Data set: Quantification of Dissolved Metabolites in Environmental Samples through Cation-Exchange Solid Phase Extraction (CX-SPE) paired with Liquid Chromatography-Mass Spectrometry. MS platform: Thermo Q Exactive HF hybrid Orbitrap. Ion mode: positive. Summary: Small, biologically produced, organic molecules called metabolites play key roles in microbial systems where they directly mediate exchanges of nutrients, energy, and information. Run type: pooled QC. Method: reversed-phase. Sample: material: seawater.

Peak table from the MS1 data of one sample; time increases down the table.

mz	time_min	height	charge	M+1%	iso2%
235.169	0.88	6.7e4	-	-	-
364.065	0.89	4.7e5	-	-	-
134.118	0.89	2.7e5	-	-	-
90.948	0.89	1.9e5	-	-	-
107.086	0.89	1.9e5	-	-	-
356.011	0.89	1.3e5	-	-	-
126.092	0.89	1.2e5	-	-	-
279.980	0.89	9.1e4	-	-	-
180.984	0.89	6.5e4	-	-	-
186.991	0.89	4.7e5	-	-	-
401.124	0.89	4.2e5	-	-	-
186.543	0.89	2.1e5	-	-	-
173.003	0.89	2.1e5	-	-	-
180.087	0.89	1.9e5	-	-	-
127.087	0.89	1.9e5	-	-	-
184.046	0.89	1.9e5	-	-	-
181.029	0.89	1.1e5	-	-	-
386.085	0.89	1.1e5	-	-	-
206.040	0.89	1.1e5	-	-	-
256.964	0.89	9.1e4	-	-	-
219.008	0.89	7.5e4	-	-	-
142.526	0.90	4.9e5	-	-	-
223.039	0.90	4.8e5	-	-	-
165.014	0.90	4.6e5	-	-	-
197.985	0.90	4.2e5	-	-	-
176.055	0.90	3.7e5	-	-	-
125.079	0.90	3.5e5	-	-	-
122.013	0.90	3.3e5	-	-	-
284.044	0.90	3.2e5	-	-	-
345.050	0.90	3.1e5	-	-	-
135.023	0.90	3.0e5	-	-	-
198.051	0.90	2.8e5	-	-	-
239.011	0.90	2.5e5	-	-	-
205.002	0.90	2.5e5	-	-	-
143.118	0.90	2.4e5	-	-	-
228.018	0.90	2.3e5	-	-	-
114.086	0.90	2.2e5	-	-	-
132.537	0.90	2.2e5	-	-	-
91.510	0.90	2.1e5	-	-	-
299.009	0.90	1.9e5	-	-	-
284.099	0.90	1.9e5	-	-	-
150.055	0.90	1.8e5	-	-	-
215.996	0.90	1.8e5	-	-	-
176.092	0.90	1.4e5	-	-	-
214.987	0.90	1.3e5	-	-	-
103.018	0.90	1.3e5	-	-	-
354.068	0.90	1.2e5	-	-	-
227.040	0.90	1.2e5	-	-	-
207.062	0.90	1.1e5	-	-	-
212.041	0.90	1.0e5	-	-	-
219.047	0.90	4.9e5	1	17	-
333.076	0.90	4.3e5	-	-	-
119.016	0.90	3.8e5	-	-	-
231.045	0.90	3.6e5	-	-	-
138.091	0.90	2.8e5	-	-	-
444.028	0.90	2.8e5	-	-	-
284.186	0.90	2.4e5	-	-	-
202.964	0.90	2.3e5	-	-	-
316.101	0.90	2.0e5	-	-	-
172.097	0.90	2.0e5	-	-	-
268.154	0.90	1.9e5	-	-	-
170.081	0.90	1.9e5	-	-	-
189.007	0.90	1.9e5	-	-	-
168.066	0.90	1.8e5	-	-	-
156.102	0.90	1.7e5	-	-	-
141.066	0.90	1.6e5	-	-	-
123.531	0.90	1.5e5	-	-	-
187.108	0.90	1.2e5	-	-	-
144.066	0.90	1.1e5	-	-	-
185.092	0.90	1.1e5	-	-	-
188.030	0.90	1.0e5	-	-	-
157.097	0.90	9.9e4	-	-	-
267.059	0.91	4.9e5	-	-	-
113.031	0.91	4.1e5	-	-	-
285.070	0.91	3.8e5	-	-	-
385.038	0.91	3.4e5	-	-	-
112.051	0.91	2.8e5	-	-	-
181.108	0.91	2.6e5	-	-	-
261.028	0.91	2.5e5	-	-	-
258.109	0.91	2.3e5	-	-	-
691.103	0.91	2.2e5	-	-	-
184.028	0.91	2.2e5	-	-	-
101.108	0.91	2.1e5	-	-	-
126.055	0.91	1.8e5	-	-	-
353.096	0.91	1.8e5	-	-	-
281.045	0.91	1.8e5	-	-	-
233.060	0.91	1.7e5	-	-	-
165.034	0.91	1.7e5	-	-	-
165.066	0.91	1.7e5	-	-	-
208.097	0.91	1.6e5	-	-	-
141.028	0.91	1.5e5	-	-	-
213.281	0.91	1.4e5	-	-	-
214.902	0.91	1.3e5	-	-	-
186.113	0.91	1.2e5	-	-	-
207.044	0.91	1.0e5	-	-	-
199.108	0.91	9.5e4	-	-	-
188.092	0.91	9.4e4	-	-	-
261.144	0.91	8.2e4	-	-	-
337.989	0.91	5.0e5	-	-	-
403.043	0.91	4.8e5	-	-	-
